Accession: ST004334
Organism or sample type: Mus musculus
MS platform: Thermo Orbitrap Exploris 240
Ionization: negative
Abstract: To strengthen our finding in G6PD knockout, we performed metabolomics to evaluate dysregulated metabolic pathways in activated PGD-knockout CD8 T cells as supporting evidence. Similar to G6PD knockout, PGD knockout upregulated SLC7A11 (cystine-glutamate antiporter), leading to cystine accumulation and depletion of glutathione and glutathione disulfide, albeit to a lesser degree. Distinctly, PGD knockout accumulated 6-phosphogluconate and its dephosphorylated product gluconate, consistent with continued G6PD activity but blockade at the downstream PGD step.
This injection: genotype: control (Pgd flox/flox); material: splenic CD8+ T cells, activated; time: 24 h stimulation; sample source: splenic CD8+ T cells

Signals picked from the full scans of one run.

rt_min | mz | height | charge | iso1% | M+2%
5.02 | 118.001 | 5.3e5 | - | - | -
5.02 | 280.070 | 3.4e5 | 1 | 4 | 51
5.02 | 278.073 | 2.7e5 | - | - | -
5.02 | 197.039 | 1.9e5 | 1 | 4 | 107
5.02 | 144.035 | 1.6e5 | - | - | -
5.02 | 146.032 | 1.0e5 | - | - | -
5.02 | 201.033 | 5.7e4 | - | - | -
5.02 | 284.064 | 3.4e4 | - | - | -
5.10 | 92.928 | 5.2e5 | - | - | -
5.10 | 94.981 | 4.6e5 | - | - | -
5.10 | 198.954 | 5.0e4 | - | - | -
5.13 | 94.925 | 3.7e5 | - | - | -
5.13 | 108.902 | 6.4e4 | - | - | -
5.13 | 96.922 | 5.5e4 | - | - | -
5.13 | 110.899 | 3.1e4 | - | - | -
5.15 | 92.928 | 5.3e5 | - | - | -
5.15 | 228.963 | 4.0e4 | - | - | -
5.20 | 226.966 | 2.7e4 | - | - | -
5.28 | 87.973 | 4.2e5 | - | - | -
5.28 | 192.067 | 3.7e5 | - | - | -
5.30 | 142.973 | 4.2e5 | - | - | -
5.33 | 87.973 | 4.4e5 | - | - | -
5.33 | 89.970 | 3.7e5 | - | - | -
5.37 | 87.973 | 5.8e5 | - | - | -
5.37 | 140.976 | 5.4e5 | - | - | -
5.37 | 168.067 | 3.2e5 | - | - | -
5.37 | 195.976 | 3.0e5 | - | - | -
5.37 | 193.979 | 2.2e5 | - | - | -
5.37 | 125.947 | 2.0e5 | - | - | -
5.37 | 123.949 | 2.0e5 | - | - | -
5.40 | 252.039 | 3.5e4 | - | - | -
5.42 | 87.973 | 6.2e5 | - | - | -
5.42 | 119.998 | 9.4e4 | - | - | -
5.47 | 89.970 | 5.8e5 | - | - | -
5.47 | 125.900 | 2.3e5 | - | - | -
5.47 | 70.947 | 6.0e4 | - | - | -
5.51 | 92.928 | 5.0e5 | - | - | -
5.53 | 192.067 | 3.9e5 | - | - | -
5.53 | 263.044 | 2.6e5 | 1 | 16 | 30
5.58 | 74.940 | 4.8e5 | - | - | -
5.58 | 125.947 | 4.2e5 | - | - | -
5.58 | 123.949 | 3.9e5 | - | - | -
5.58 | 144.970 | 3.9e5 | - | - | -
5.58 | 168.067 | 3.9e5 | 1 | 7 | -
5.58 | 197.973 | 3.3e5 | - | - | -
5.58 | 108.920 | 2.3e5 | - | - | -
5.58 | 204.043 | 8.4e4 | 1 | 7 | 29
5.58 | 227.067 | 6.2e4 | - | - | -
5.62 | 118.001 | 5.1e5 | - | - | -
5.69 | 150.056 | 6.0e4 | - | - | -
5.71 | 89.024 | 5.9e5 | - | - | -
5.71 | 144.970 | 5.2e5 | - | - | -
5.71 | 108.920 | 3.2e5 | - | - | -
5.71 | 249.063 | 5.6e4 | - | - | -
5.73 | 166.051 | 2.8e4 | - | - | -
5.73 | 96.971 | 2.7e4 | - | - | -
5.75 | 98.967 | 6.1e5 | - | - | -
5.75 | 224.008 | 2.1e5 | - | - | -
5.75 | 171.004 | 1.8e5 | - | - | -
5.75 | 169.007 | 1.8e5 | - | - | -
5.75 | 222.010 | 1.5e5 | - | - | -
5.75 | 153.978 | 7.2e4 | - | - | -
5.75 | 151.981 | 6.8e4 | - | - | -
5.75 | 173.001 | 4.9e4 | - | - | -
5.75 | 491.020 | 3.8e4 | - | - | -
5.75 | 250.042 | 3.5e4 | - | - | -
5.75 | 330.014 | 3.3e4 | - | - | -
5.78 | 125.946 | 5.2e5 | - | - | -
5.78 | 226.005 | 8.7e4 | - | - | -
5.78 | 489.023 | 2.9e4 | - | - | -
5.78 | 277.011 | 2.9e4 | - | - | -
5.78 | 493.017 | 2.9e4 | - | - | -
5.84 | 167.837 | 2.5e5 | - | - | -
5.84 | 178.950 | 1.5e5 | - | - | -
5.86 | 144.970 | 6.1e5 | - | - | -
5.93 | 74.940 | 5.4e5 | - | - | -
5.95 | 74.940 | 5.5e5 | - | - | -
5.97 | 89.024 | 5.8e5 | - | - | -
5.99 | 116.004 | 4.9e5 | - | - | -
6.02 | 160.044 | 5.7e4 | - | - | -
6.10 | 108.920 | 4.0e5 | - | - | -
6.27 | 108.920 | 4.6e5 | - | - | -
6.27 | 106.923 | 4.4e5 | - | - | -
6.27 | 127.944 | 2.7e5 | - | - | -
6.38 | 125.900 | 7.9e4 | - | - | -
6.48 | 227.690 | 2.2e5 | - | - | -
6.48 | 227.693 | 1.1e5 | - | - | -
6.50 | 343.497 | 3.1e4 | - | - | -
6.52 | 106.923 | 5.2e5 | - | - | -
6.56 | 108.920 | 5.5e5 | - | - | -
6.60 | 293.176 | 4.4e4 | - | - | -
6.68 | 176.953 | 2.0e5 | - | - | -
6.72 | 301.052 | 9.7e4 | - | - | -
6.72 | 498.990 | 4.8e4 | - | - | -
6.74 | 277.007 | 1.9e5 | 1 | 5 | 73
6.74 | 695.999 | 3.8e4 | - | - | -
6.74 | 838.673 | 3.6e4 | - | - | -
6.76 | 303.049 | 3.2e4 | - | - | -
6.76 | 518.987 | 2.8e4 | - | - | -
6.78 | 836.010 | 5.4e4 | - | - | -
6.78 | 695.333 | 3.9e4 | - | - | -
6.78 | 694.668 | 3.8e4 | - | - | -
6.78 | 497.659 | 3.3e4 | - | - | -
6.78 | 693.336 | 2.7e4 | - | - | -
6.80 | 241.031 | 2.8e5 | 1 | 6 | -
6.80 | 243.046 | 3.5e4 | - | - | -
6.80 | 696.664 | 2.8e4 | - | - | -
6.82 | 265.075 | 5.8e5 | 1 | 6 | 2
6.82 | 70.944 | 3.5e4 | - | - | -
6.82 | 87.971 | 3.0e4 | - | - | -
6.82 | 427.653 | 2.9e4 | - | - | -
6.84 | 169.834 | 6.1e5 | - | - | -
6.84 | 192.067 | 6.0e5 | - | - | -
6.84 | 333.092 | 2.7e5 | 2 | 34 | -
6.84 | 320.102 | 2.7e5 | 2 | 28 | -
6.84 | 267.091 | 1.5e5 | - | - | -
6.84 | 242.176 | 5.9e4 | - | - | -
6.84 | 171.103 | 4.6e4 | - | - | -
6.86 | 480.309 | 4.7e5 | - | - | -
6.86 | 556.318 | 4.3e5 | 1 | 25 | 26
6.86 | 452.278 | 3.9e5 | 1 | 21 | -
6.86 | 448.306 | 3.6e5 | 1 | 23 | -
6.86 | 176.953 | 2.6e5 | - | - | -
6.86 | 146.967 | 2.0e5 | - | - | -
6.86 | 554.347 | 2.0e5 | 1 | 29 | -
6.86 | 478.294 | 1.7e5 | - | - | -
6.86 | 484.283 | 1.4e5 | - | - | -
6.86 | 137.987 | 1.2e5 | - | - | -
6.86 | 641.212 | 1.2e5 | 1 | 36 | -
6.86 | 582.378 | 1.2e5 | - | - | -
6.86 | 436.283 | 1.1e5 | - | - | -
6.86 | 276.480 | 9.9e4 | - | - | -
6.86 | 304.978 | 8.4e4 | - | - | -
6.86 | 435.488 | 8.3e4 | - | - | -
6.86 | 487.151 | 7.8e4 | 2 | 60 | -
6.86 | 667.191 | 7.3e4 | 1 | 26 | -
6.86 | 483.251 | 6.4e4 | - | - | -
6.86 | 597.305 | 6.3e4 | - | - | -
6.86 | 498.324 | 5.5e4 | - | - | -
6.86 | 305.097 | 5.4e4 | - | - | -
6.86 | 500.278 | 5.4e4 | - | - | -
6.86 | 499.656 | 5.3e4 | - | - | -
6.86 | 514.285 | 5.3e4 | - | - | -
6.86 | 481.236 | 5.1e4 | - | - | -
6.86 | 262.579 | 4.9e4 | - | - | -
6.86 | 508.122 | 4.9e4 | - | - | -
6.86 | 272.124 | 4.6e4 | - | - | -
6.86 | 289.120 | 4.2e4 | - | - | -
6.86 | 255.114 | 3.9e4 | - | - | -
6.86 | 341.072 | 3.8e4 | - | - | -
6.86 | 385.480 | 3.6e4 | - | - | -
6.86 | 578.302 | 3.6e4 | - | - | -
6.86 | 480.657 | 3.6e4 | - | - | -
6.86 | 500.987 | 2.8e4 | - | - | -
6.86 | 465.145 | 2.7e4 | - | - | -
6.88 | 303.980 | 6.2e5 | - | - | -
6.88 | 329.483 | 5.6e5 | - | - | -
6.88 | 127.944 | 5.6e5 | - | - | -
6.88 | 250.977 | 5.5e5 | - | - | -
6.88 | 328.485 | 5.0e5 | - | - | -
6.88 | 246.983 | 4.9e5 | - | - | -
6.88 | 330.482 | 4.7e5 | - | - | -
6.88 | 91.967 | 4.1e5 | - | - | -
6.88 | 356.981 | 4.1e5 | - | - | -
6.88 | 199.970 | 3.9e5 | - | - | -
6.88 | 178.950 | 3.8e5 | - | - | -
6.88 | 462.989 | 3.7e5 | 1 | 29 | 73
6.88 | 354.984 | 3.7e5 | - | - | -
6.88 | 435.251 | 3.5e5 | 1 | 28 | -
6.88 | 110.917 | 3.0e5 | - | - | -
6.88 | 331.480 | 2.9e5 | - | - | -
6.88 | 299.986 | 2.8e5 | - | - | -
6.88 | 409.985 | 2.7e5 | - | - | -
6.88 | 166.018 | 2.7e5 | - | - | -
6.88 | 355.983 | 2.6e5 | - | - | -
6.88 | 409.235 | 2.5e5 | 1 | 22 | -
6.88 | 327.486 | 2.4e5 | - | - | -
6.88 | 305.977 | 2.1e5 | - | - | -
6.88 | 302.981 | 2.1e5 | - | - | -
6.88 | 146.028 | 2.0e5 | - | - | -
6.88 | 190.054 | 2.0e5 | - | - | -
6.88 | 407.988 | 1.9e5 | - | - | -
6.88 | 180.947 | 1.7e5 | - | - | -
6.88 | 252.974 | 1.6e5 | - | - | -
6.88 | 358.978 | 1.6e5 | - | - | -
6.88 | 357.980 | 1.5e5 | - | - | -
6.88 | 457.236 | 1.4e5 | 1 | 22 | -
6.88 | 411.982 | 1.4e5 | - | - | -
6.88 | 158.082 | 1.4e5 | - | - | -
6.88 | 599.321 | 1.3e5 | 1 | 31 | -
6.88 | 181.051 | 1.3e5 | - | - | -
6.88 | 176.039 | 1.3e5 | - | - | -
6.88 | 332.479 | 1.1e5 | - | - | -
6.88 | 466.983 | 1.0e5 | 1 | 14 | 32
6.88 | 383.483 | 1.0e5 | - | - | -
6.88 | 382.485 | 9.9e4 | - | - | -
6.88 | 300.984 | 9.9e4 | - | - | -
6.88 | 436.487 | 9.5e4 | - | - | -
6.88 | 231.953 | 9.5e4 | - | - | -
6.88 | 352.987 | 9.2e4 | - | - | -
6.88 | 275.481 | 8.9e4 | - | - | -
6.88 | 408.986 | 8.9e4 | - | - | -
6.88 | 381.486 | 8.9e4 | - | - | -
6.88 | 490.489 | 8.6e4 | - | - | -
6.88 | 202.079 | 8.2e4 | 1 | 16 | -
6.88 | 437.485 | 7.9e4 | - | - | -
6.88 | 384.482 | 7.8e4 | - | - | -
6.88 | 407.220 | 7.3e4 | - | - | -
6.88 | 433.235 | 7.1e4 | - | - | -
6.88 | 491.488 | 6.9e4 | - | - | -
6.88 | 410.983 | 6.9e4 | - | - | -
6.88 | 437.267 | 6.1e4 | - | - | -
6.88 | 134.061 | 6.1e4 | - | - | -
6.88 | 277.478 | 6.0e4 | - | - | -
6.88 | 405.991 | 5.8e4 | - | - | -
6.88 | 233.950 | 5.6e4 | - | - | -
6.88 | 326.487 | 5.4e4 | - | - | -
6.88 | 434.490 | 5.3e4 | - | - | -
6.88 | 229.956 | 5.3e4 | - | - | -
6.88 | 513.995 | 5.2e4 | - | - | -
6.88 | 274.483 | 5.1e4 | - | - | -
6.88 | 129.941 | 5.0e4 | - | - | -
6.88 | 438.484 | 5.0e4 | 1 | 43 | 31
6.88 | 571.289 | 4.9e4 | - | - | -
6.88 | 459.251 | 4.8e4 | - | - | -
6.88 | 569.995 | 4.3e4 | - | - | -
6.88 | 413.979 | 4.2e4 | - | - | -
6.88 | 333.477 | 4.1e4 | - | - | -
6.88 | 380.488 | 3.7e4 | - | - | -
6.88 | 196.973 | 3.7e4 | - | - | -
6.88 | 595.498 | 3.7e4 | - | - | -
6.88 | 500.321 | 3.6e4 | - | - | -
6.88 | 619.289 | 3.6e4 | - | - | -
6.88 | 307.974 | 3.5e4 | - | - | -
6.88 | 360.976 | 3.5e4 | - | - | -
6.88 | 694.001 | 3.5e4 | - | - | -
6.88 | 485.267 | 3.4e4 | - | - | -
6.88 | 182.944 | 3.4e4 | - | - | -
6.88 | 141.973 | 3.3e4 | - | - | -
6.88 | 528.172 | 3.2e4 | - | - | -
6.88 | 487.493 | 3.2e4 | - | - | -
6.88 | 271.041 | 2.8e4 | - | - | -
6.88 | 528.160 | 2.7e4 | - | - | -
6.88 | 524.299 | 2.7e4 | - | - | -
6.89 | 87.045 | 2.8e5 | - | - | -
6.89 | 460.992 | 2.6e5 | 1 | 43 | -
6.89 | 128.035 | 2.3e5 | - | - | -
6.89 | 515.992 | 9.0e4 | 1 | 48 | 85
6.89 | 489.490 | 8.3e4 | - | - | -
6.89 | 353.986 | 7.8e4 | - | - | -
6.89 | 838.007 | 7.0e4 | 1 | 60 | 50
6.89 | 227.691 | 6.8e4 | - | - | -
6.89 | 488.492 | 6.8e4 | - | - | -
6.89 | 458.995 | 6.4e4 | 1 | 36 | -
6.89 | 836.676 | 5.4e4 | - | - | -
6.89 | 492.486 | 5.2e4 | 1 | 36 | -
6.89 | 597.495 | 4.9e4 | - | - | -
6.89 | 117.019 | 4.7e4 | - | - | -
6.89 | 596.496 | 4.5e4 | - | - | -
6.89 | 543.493 | 4.4e4 | - | - | -
6.89 | 496.993 | 4.0e4 | - | - | -
6.89 | 837.008 | 3.9e4 | 3 | 113 | -
6.89 | 519.987 | 3.8e4 | - | - | -
6.89 | 514.994 | 3.6e4 | - | - | -
6.89 | 143.970 | 3.5e4 | - | - | -
6.89 | 544.491 | 3.3e4 | - | - | -
6.89 | 623.996 | 3.2e4 | - | - | -
6.89 | 598.493 | 3.1e4 | - | - | -
6.89 | 359.977 | 2.9e4 | - | - | -
6.89 | 406.989 | 2.8e4 | - | - | -
6.89 | 249.978 | 2.8e4 | - | - | -
6.89 | 599.491 | 2.7e4 | - | - | -
6.89 | 545.489 | 2.7e4 | - | - | -
6.91 | 140.979 | 3.0e4 | - | - | -
6.91 | 237.003 | 2.9e4 | - | - | -
6.91 | 183.999 | 2.7e4 | - | - | -
6.93 | 92.928 | 5.0e5 | - | - | -
6.95 | 167.837 | 5.1e5 | - | - | -
6.97 | 198.934 | 1.1e5 | - | - | -
6.97 | 202.929 | 6.3e4 | - | - | -
6.97 | 227.694 | 2.9e4 | - | - | -
6.99 | 92.928 | 6.1e5 | - | - | -
6.99 | 134.866 | 4.2e5 | - | - | -
6.99 | 132.868 | 4.2e5 | - | - | -
6.99 | 200.932 | 1.4e5 | - | - | -
7.02 | 94.925 | 5.4e5 | - | - | -
7.02 | 103.040 | 9.2e4 | - | - | -
7.02 | 136.040 | 3.2e4 | - | - | -
7.04 | 168.836 | 2.7e5 | 1 | 9 | -
7.07 | 141.017 | 5.6e5 | - | - | -
7.07 | 128.999 | 2.5e5 | - | - | -
7.07 | 96.922 | 7.1e4 | - | - | -
7.07 | 108.902 | 6.0e4 | - | - | -
7.07 | 110.899 | 3.4e4 | - | - | -
7.07 | 252.942 | 2.9e4 | - | - | -
7.10 | 98.967 | 6.2e5 | - | - | -
7.10 | 173.829 | 4.9e5 | - | - | -
7.10 | 94.981 | 4.2e5 | - | - | -
7.10 | 216.981 | 2.9e5 | 1 | 5 | -
7.10 | 527.169 | 2.7e5 | - | - | -
7.10 | 134.895 | 2.6e5 | - | - | -
7.10 | 225.026 | 2.2e5 | - | - | -
7.10 | 223.029 | 2.2e5 | - | - | -
7.10 | 562.143 | 2.0e5 | 1 | 26 | 33
7.10 | 210.932 | 2.0e5 | - | - | -
7.10 | 241.120 | 1.8e5 | 1 | 8 | -
7.10 | 197.808 | 1.6e5 | - | - | -
7.10 | 330.919 | 1.6e5 | 1 | 21 | 45
7.10 | 276.978 | 1.4e5 | - | - | -
7.10 | 162.843 | 1.3e5 | - | - | -
7.10 | 164.840 | 1.2e5 | - | - | -
7.10 | 208.062 | 1.2e5 | 1 | 8 | -
7.10 | 195.811 | 1.1e5 | - | - | -
7.10 | 252.037 | 1.1e5 | - | - | -
7.10 | 150.887 | 1.0e5 | - | - | -
7.10 | 312.909 | 1.0e5 | 1 | 22 | 37
7.10 | 152.884 | 9.8e4 | - | - | -
7.10 | 183.007 | 9.4e4 | - | - | -
7.10 | 224.006 | 8.9e4 | - | - | -
7.10 | 217.021 | 8.1e4 | - | - | -
7.10 | 173.004 | 7.6e4 | - | - | -
7.10 | 136.892 | 7.6e4 | - | - | -
7.10 | 199.805 | 6.7e4 | - | - | -
7.10 | 210.842 | 6.1e4 | - | - | -
7.10 | 209.961 | 5.7e4 | - | - | -
7.10 | 194.046 | 5.3e4 | - | - | -
7.10 | 278.975 | 5.2e4 | - | - | -
7.10 | 134.047 | 5.2e4 | - | - | -
7.10 | 144.030 | 5.0e4 | - | - | -
7.10 | 212.033 | 5.0e4 | - | - | -
7.10 | 130.957 | 4.8e4 | - | - | -
7.10 | 108.979 | 4.3e4 | - | - | -
7.10 | 220.971 | 4.0e4 | - | - | -
7.10 | 276.932 | 3.7e4 | - | - | -
7.10 | 329.923 | 3.6e4 | - | - | -
7.10 | 166.835 | 3.5e4 | - | - | -
7.10 | 300.968 | 3.5e4 | - | - | -
7.10 | 209.934 | 3.5e4 | - | - | -
7.10 | 185.004 | 3.1e4 | - | - | -
7.10 | 275.982 | 3.0e4 | - | - | -
7.10 | 238.049 | 3.0e4 | - | - | -
7.10 | 277.096 | 2.7e4 | - | - | -
7.12 | 98.025 | 6.0e5 | - | - | -
7.12 | 174.828 | 5.4e5 | - | - | -
7.12 | 208.935 | 4.6e5 | - | - | -
7.12 | 121.030 | 4.5e5 | - | - | -
7.12 | 123.902 | 3.7e5 | - | - | -
7.12 | 136.863 | 2.8e5 | - | - | -
7.12 | 125.900 | 2.7e5 | - | - | -
7.12 | 122.976 | 2.5e5 | - | - | -
7.12 | 250.982 | 1.9e5 | - | - | -
7.12 | 176.826 | 9.3e4 | - | - | -
7.12 | 252.979 | 7.0e4 | - | - | -
7.12 | 279.039 | 5.4e4 | - | - | -
7.12 | 293.029 | 3.6e4 | - | - | -
7.12 | 228.028 | 3.4e4 | - | - | -
7.12 | 286.912 | 3.0e4 | - | - | -
7.15 | 171.139 | 2.1e5 | - | - | -
7.15 | 198.892 | 4.2e4 | - | - | -
7.18 | 131.010 | 8.7e4 | - | - | -
7.18 | 144.067 | 3.8e4 | - | - | -
7.21 | 172.958 | 2.5e5 | - | - | -
7.21 | 119.017 | 2.2e5 | - | - | -
7.24 | 155.002 | 2.1e5 | - | - | -
7.24 | 139.985 | 1.2e5 | - | - | -
7.24 | 113.025 | 1.1e5 | 1 | 13 | -
7.24 | 179.038 | 7.4e4 | - | - | -
7.24 | 129.019 | 6.2e4 | - | - | -
7.24 | 176.984 | 4.5e4 | - | - | -
7.24 | 243.062 | 3.2e4 | - | - | -
7.27 | 131.035 | 1.2e5 | - | - | -
7.30 | 243.028 | 5.0e5 | 1 | 6 | 29
7.30 | 112.052 | 4.9e5 | 1 | 2 | -
7.30 | 217.003 | 9.4e4 | - | - | -
7.30 | 180.926 | 6.7e4 | - | - | -
7.30 | 201.026 | 5.8e4 | - | - | -
7.30 | 156.991 | 3.3e4 | - | - | -
7.30 | 132.038 | 2.7e4 | - | - | -
7.33 | 161.046 | 4.6e4 | - | - | -
7.36 | 234.976 | 1.1e5 | - | - | -
7.36 | 129.019 | 6.9e4 | - | - | -
7.36 | 239.970 | 6.6e4 | - | - | -
7.36 | 244.965 | 4.4e4 | - | - | -
7.36 | 236.971 | 3.6e4 | - | - | -
7.36 | 241.968 | 2.9e4 | - | - | -
7.38 | 99.006 | 1.6e5 | - | - | -
7.38 | 240.970 | 1.5e5 | 1 | 6 | 51
7.38 | 89.022 | 5.4e4 | - | - | -
7.38 | 270.943 | 4.1e4 | - | - | -
7.38 | 100.986 | 4.0e4 | - | - | -
7.38 | 89.022 | 3.2e4 | - | - | -
7.38 | 147.947 | 3.1e4 | - | - | -
7.41 | 187.042 | 5.8e5 | - | - | -
7.41 | 172.958 | 2.9e5 | - | - | -
7.41 | 188.939 | 1.5e5 | - | - | -
7.41 | 196.994 | 1.4e5 | - | - | -
7.41 | 177.040 | 1.2e5 | 1 | 6 | 17
7.41 | 85.030 | 8.5e4 | - | - | -
7.41 | 204.971 | 6.3e4 | - | - | -
7.41 | 154.947 | 6.3e4 | - | - | -
